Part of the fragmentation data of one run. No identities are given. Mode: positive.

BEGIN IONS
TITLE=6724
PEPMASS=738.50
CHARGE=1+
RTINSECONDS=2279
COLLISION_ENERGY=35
595.41 7
597.24 100
END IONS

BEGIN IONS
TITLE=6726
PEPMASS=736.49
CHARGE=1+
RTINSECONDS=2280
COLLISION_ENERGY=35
595.41 100
END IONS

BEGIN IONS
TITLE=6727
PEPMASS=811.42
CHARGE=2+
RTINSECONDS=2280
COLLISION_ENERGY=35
308.23 3
666.17 18
666.97 3
680.18 52
680.92 17
723.01 14
728.18 6
736.74 100
737.56 29
787.92 3
788.63 18
793.76 14
802.10 3
994.43 2
995.53 3
1065.29 5
1066.39 8
1164.45 9
1165.47 19
1166.56 6
1221.56 4
1222.59 8
END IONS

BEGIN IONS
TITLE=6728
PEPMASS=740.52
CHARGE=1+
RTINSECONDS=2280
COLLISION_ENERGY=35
599.40 100
END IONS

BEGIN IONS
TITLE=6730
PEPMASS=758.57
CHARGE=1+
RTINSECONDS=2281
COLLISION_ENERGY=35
215.35 8
281.25 6
405.79 8
438.53 8
475.23 8
476.52 18
478.27 11
494.57 15
502.81 5
504.44 45
522.05 13
575.57 11
577.64 6
594.92 8
596.32 15
599.78 10
617.34 45
635.64 8
696.63 20
715.39 100
740.12 20
741.12 6
END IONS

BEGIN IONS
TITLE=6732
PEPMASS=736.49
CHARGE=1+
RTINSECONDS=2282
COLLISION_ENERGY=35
595.34 100
END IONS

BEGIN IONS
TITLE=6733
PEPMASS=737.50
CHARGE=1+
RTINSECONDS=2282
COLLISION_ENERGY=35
595.38 52
596.39 100
END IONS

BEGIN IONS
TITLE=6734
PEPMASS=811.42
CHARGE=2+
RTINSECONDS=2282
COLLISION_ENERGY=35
308.05 4
666.20 11
666.85 5
679.82 11
680.47 57
722.79 11
723.58 5
728.10 6
736.73 100
737.39 36
788.50 25
793.28 4
793.90 9
995.41 5
1065.38 4
1066.53 9
1164.53 11
1165.57 22
1166.62 6
1221.61 5
1222.57 8
1223.62 3
END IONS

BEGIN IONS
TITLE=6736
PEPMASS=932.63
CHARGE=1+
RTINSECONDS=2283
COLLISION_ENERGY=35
417.31 100
590.96 46
612.25 8
654.89 43
715.53 13
752.26 43
770.31 28
885.52 97
889.44 14
912.46 21
END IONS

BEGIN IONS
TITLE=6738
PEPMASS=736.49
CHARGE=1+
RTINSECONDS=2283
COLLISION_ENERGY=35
595.33 100
END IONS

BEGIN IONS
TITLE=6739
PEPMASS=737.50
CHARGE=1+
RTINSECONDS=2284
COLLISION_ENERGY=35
595.47 42
596.38 100
END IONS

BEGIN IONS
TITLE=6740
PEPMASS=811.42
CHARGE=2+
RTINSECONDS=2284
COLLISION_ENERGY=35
308.28 3
666.16 19
666.92 3
680.20 51
680.84 19
722.81 15
728.19 4
736.73 100
737.39 44
788.32 19
789.01 8
793.64 11
994.47 3
996.63 3
1065.53 3
1066.48 8
1067.30 3
1164.55 10
1165.50 18
1166.44 9
1221.74 5
1222.59 6
END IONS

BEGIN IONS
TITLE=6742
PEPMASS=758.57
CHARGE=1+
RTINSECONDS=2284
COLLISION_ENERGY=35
249.22 6
283.46 7
324.79 6
355.26 12
417.15 10
437.36 17
455.16 7
506.09 4
529.51 8
595.47 5
596.08 6
611.49 7
617.40 58
621.74 14
635.42 16
641.22 5
658.48 5
714.95 46
715.58 100
738.71 5
740.16 20
741.21 10
END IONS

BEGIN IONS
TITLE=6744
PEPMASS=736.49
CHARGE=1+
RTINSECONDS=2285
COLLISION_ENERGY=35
595.34 100
END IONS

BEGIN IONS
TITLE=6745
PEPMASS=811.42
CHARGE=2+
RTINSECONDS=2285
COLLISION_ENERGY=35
666.18 11
680.20 38
680.89 13
722.77 10
723.46 4
727.72 3
728.64 2
736.92 100
737.95 3
788.26 9
789.02 8
793.54 6
995.46 2
1065.45 3
1066.47 5
1067.51 2
1164.44 5
1165.47 11
1166.41 4
1221.56 2
1222.54 6
END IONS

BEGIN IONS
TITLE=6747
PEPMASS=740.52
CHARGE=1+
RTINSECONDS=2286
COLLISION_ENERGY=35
599.37 100
END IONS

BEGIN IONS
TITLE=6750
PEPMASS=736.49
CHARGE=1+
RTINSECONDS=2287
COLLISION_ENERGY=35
595.38 100
END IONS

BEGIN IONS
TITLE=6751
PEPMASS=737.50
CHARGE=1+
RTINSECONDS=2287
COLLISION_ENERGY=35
595.55 23
596.41 100
END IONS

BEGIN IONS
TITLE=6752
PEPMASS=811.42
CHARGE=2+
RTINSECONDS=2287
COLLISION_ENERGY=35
666.18 15
666.86 6
671.85 3
680.24 49
680.97 12
722.71 14
723.37 7
727.99 5
736.77 100
737.48 31
788.51 24
793.55 12
794.43 3
994.52 3
995.36 6
1065.57 6
1066.42 8
1164.44 10
1165.49 21
1166.55 6
1221.63 5
1222.56 8
END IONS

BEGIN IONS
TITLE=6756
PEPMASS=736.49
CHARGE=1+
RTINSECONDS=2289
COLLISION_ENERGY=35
595.34 100
END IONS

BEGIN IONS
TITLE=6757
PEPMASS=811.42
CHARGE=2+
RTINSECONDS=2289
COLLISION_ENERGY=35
308.14 3
666.22 13
666.94 4
680.17 40
680.93 16
722.69 11
723.37 3
728.30 3
736.27 11
737.04 100
788.56 22
793.90 8
994.52 3
995.49 3
1065.48 4
1066.45 6
1164.50 8
1165.53 18
1166.50 4
1221.45 3
1222.56 7
1223.58 3
END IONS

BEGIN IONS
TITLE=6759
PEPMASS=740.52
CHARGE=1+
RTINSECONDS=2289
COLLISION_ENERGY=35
599.40 100
END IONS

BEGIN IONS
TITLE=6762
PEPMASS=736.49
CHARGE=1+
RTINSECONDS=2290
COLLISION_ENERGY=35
595.33 100
END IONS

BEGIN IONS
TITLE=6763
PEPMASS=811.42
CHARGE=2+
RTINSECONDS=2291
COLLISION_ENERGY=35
666.18 17
666.93 3
680.22 46
681.04 12
722.82 16
723.57 3
728.09 6
736.76 100
737.48 29
788.53 19
793.17 5
793.78 4
794.45 3
994.69 3
1065.54 5
1066.42 7
1067.52 3
1164.51 10
1165.48 17
1166.60 5
1221.79 3
1222.63 7
END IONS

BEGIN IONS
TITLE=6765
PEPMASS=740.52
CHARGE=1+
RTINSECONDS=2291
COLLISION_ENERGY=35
599.36 100
END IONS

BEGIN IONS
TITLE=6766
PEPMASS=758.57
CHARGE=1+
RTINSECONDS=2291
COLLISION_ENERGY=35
298.62 29
305.97 10
398.30 7
432.25 22
455.16 9
476.41 26
493.38 37
494.42 19
502.91 27
504.48 72
522.18 31
562.72 33
571.30 14
595.56 23
596.40 33
599.71 31
600.99 17
617.36 93
652.58 27
704.16 45
714.74 74
715.43 100
END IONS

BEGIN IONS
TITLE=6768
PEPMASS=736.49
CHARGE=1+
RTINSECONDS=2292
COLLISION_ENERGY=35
595.32 100
END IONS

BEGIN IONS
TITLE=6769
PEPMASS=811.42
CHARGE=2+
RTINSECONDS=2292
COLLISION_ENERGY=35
308.31 3
666.17 12
666.90 5
680.28 55
722.31 3
723.07 15
727.66 3
736.71 100
737.46 23
788.41 22
793.23 7
794.04 5
801.90 3
994.37 3
995.39 3
1065.40 4
1066.45 7
1164.44 8
1165.45 15
1166.52 5
1221.61 4
1222.50 5
END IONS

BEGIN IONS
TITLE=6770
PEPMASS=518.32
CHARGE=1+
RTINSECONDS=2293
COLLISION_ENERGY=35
184.13 36
500.35 100
END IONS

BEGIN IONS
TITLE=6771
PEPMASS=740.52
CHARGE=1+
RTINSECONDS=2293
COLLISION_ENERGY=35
599.39 100
END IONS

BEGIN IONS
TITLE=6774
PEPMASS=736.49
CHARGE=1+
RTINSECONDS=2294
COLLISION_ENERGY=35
595.43 100
END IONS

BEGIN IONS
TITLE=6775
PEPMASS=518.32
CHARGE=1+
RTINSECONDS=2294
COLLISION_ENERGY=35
184.14 34
500.33 100
END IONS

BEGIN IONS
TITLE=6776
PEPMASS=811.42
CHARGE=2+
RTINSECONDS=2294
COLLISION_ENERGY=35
666.15 14
666.99 2
680.34 52
681.40 4
722.68 10
723.39 4
727.76 5
728.48 3
736.90 100
737.93 4
788.41 20
793.10 3
794.02 6
801.99 2
1065.42 2
1066.53 7
1164.48 7
1165.48 17
1166.57 5
1221.52 2
1222.57 7
1223.56 2
END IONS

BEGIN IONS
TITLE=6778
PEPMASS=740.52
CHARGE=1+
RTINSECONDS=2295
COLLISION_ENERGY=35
599.40 100
END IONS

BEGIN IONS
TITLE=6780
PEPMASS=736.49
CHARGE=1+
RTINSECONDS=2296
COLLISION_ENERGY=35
595.32 100
END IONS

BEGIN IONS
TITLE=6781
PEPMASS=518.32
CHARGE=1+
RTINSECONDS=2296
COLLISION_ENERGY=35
184.14 39
500.32 100
END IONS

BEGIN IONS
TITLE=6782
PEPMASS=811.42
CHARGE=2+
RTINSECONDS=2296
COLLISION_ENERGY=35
308.19 3
665.98 9
666.62 12
680.22 63
680.98 18
722.93 16
728.02 6
736.71 100
737.42 39
788.33 19
789.03 8
793.62 13
994.57 4
995.58 3
1065.49 6
1066.43 6
1164.48 10
1165.49 20
1166.58 4
1221.57 5
1222.58 10
1223.53 4
END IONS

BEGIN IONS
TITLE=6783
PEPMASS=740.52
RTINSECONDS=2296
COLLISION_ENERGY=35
599.41 100
END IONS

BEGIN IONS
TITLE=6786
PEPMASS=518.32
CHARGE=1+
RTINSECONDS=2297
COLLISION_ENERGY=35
184.11 31
500.35 100
END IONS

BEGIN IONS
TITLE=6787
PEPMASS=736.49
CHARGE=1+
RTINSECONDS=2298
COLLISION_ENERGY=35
595.31 100
END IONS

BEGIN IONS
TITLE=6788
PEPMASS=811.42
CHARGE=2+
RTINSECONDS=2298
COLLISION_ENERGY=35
666.24 17
667.04 4
680.16 48
680.92 24
722.90 16
727.65 5
728.40 4
736.76 100
737.54 35
788.33 17
788.96 5
793.65 13
802.00 5
994.36 3
995.42 3
1065.46 5
1066.41 8
1164.42 7
1165.45 23
1166.68 7
1221.59 3
1222.52 7
END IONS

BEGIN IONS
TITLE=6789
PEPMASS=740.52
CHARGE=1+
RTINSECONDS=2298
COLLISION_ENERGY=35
598.84 7
599.50 100
END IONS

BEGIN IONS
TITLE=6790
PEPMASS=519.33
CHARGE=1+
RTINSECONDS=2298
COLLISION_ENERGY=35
184.13 28
185.11 6
500.43 6
501.33 100
END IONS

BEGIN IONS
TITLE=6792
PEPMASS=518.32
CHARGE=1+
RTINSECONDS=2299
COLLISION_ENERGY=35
184.20 32
500.30 100
END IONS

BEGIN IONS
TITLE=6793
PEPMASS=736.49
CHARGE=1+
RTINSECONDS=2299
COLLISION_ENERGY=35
595.37 100
END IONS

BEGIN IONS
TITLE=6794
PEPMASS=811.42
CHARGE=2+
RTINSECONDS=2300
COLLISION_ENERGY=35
666.45 16
680.23 54
680.95 19
722.73 13
723.52 5
727.99 7
736.75 100
737.55 30
788.28 14
788.92 7
793.19 6
793.81 6
794.43 3
994.43 3
995.50 3
1065.40 4
1066.45 7
1164.66 11
1165.55 17
1166.55 8
1221.68 4
1222.53 8
END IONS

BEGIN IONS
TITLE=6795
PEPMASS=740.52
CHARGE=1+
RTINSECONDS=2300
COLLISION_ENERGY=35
599.46 100
END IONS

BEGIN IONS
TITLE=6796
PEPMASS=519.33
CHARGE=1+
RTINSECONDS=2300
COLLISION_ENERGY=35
184.21 24
185.20 9
501.25 100
END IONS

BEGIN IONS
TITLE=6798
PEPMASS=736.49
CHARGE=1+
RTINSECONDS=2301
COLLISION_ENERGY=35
595.35 100
END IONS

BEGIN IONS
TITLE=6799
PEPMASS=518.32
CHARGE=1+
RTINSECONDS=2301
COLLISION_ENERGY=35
184.22 33
500.32 100
END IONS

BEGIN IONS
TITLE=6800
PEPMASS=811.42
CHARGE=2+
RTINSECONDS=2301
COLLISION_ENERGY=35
666.52 17
680.22 61
680.94 10
722.75 14
723.42 6
728.01 5
736.42 22
737.03 100
737.99 3
788.25 18
788.97 8
793.62 12
801.94 3
995.46 4
1065.34 5
1066.45 8
1164.47 8
1165.51 18
1166.48 5
1221.59 5
1222.53 8
1223.53 4
END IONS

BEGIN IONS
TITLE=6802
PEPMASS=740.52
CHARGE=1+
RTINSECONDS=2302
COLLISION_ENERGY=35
599.39 100
END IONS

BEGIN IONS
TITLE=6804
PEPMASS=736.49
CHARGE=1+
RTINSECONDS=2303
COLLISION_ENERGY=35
595.46 100
END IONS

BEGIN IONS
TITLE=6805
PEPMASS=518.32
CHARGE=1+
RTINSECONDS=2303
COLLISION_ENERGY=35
184.17 39
500.26 100
END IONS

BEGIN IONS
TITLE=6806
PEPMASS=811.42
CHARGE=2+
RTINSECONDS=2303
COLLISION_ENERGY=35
666.19 16
666.90 8
671.59 3
680.25 53
680.98 20
722.75 16
723.56 4
728.10 7
736.70 100
737.50 43
788.47 23
793.63 9
794.51 4
801.83 3
1065.40 4
1066.44 7
1067.42 3
1164.50 9
1165.48 23
1166.50 7
1221.47 3
1222.56 9
END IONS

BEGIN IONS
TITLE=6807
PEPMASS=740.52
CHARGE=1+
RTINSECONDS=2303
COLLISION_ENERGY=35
599.35 100
END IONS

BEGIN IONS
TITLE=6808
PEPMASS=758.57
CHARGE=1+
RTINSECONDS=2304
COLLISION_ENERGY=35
301.07 2
355.52 7
383.08 5
407.25 3
418.15 3
455.10 4
494.24 8
498.53 7
504.62 12
521.50 6
544.51 9
546.36 4
594.15 3
600.62 6
604.20 2
617.47 31
620.02 3
686.64 2
712.41 2
715.35 100
736.45 3
740.30 7
END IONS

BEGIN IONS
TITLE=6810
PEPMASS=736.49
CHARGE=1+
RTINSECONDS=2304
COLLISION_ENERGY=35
595.35 100
END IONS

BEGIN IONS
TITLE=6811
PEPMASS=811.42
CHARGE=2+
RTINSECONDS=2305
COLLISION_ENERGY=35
666.17 8
666.86 5
680.22 49
680.91 9
722.76 11
723.40 4
728.08 7
736.92 100
737.90 4
788.32 15
788.94 7
793.61 7
794.56 4
994.53 3
1065.51 4
1066.53 5
1067.47 3
1164.58 8
1165.49 16
1166.42 5
1221.59 3
1222.54 7
END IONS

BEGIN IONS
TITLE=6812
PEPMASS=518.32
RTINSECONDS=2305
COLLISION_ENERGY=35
184.12 42
500.30 100
END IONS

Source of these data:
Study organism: Spinacia oleracea
Mass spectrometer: LTQ-FT (Thermo Fisher Scientific)
Sample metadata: tissue: leaf; organism: Spinacia oleracea; cultivar: Kanaji
Data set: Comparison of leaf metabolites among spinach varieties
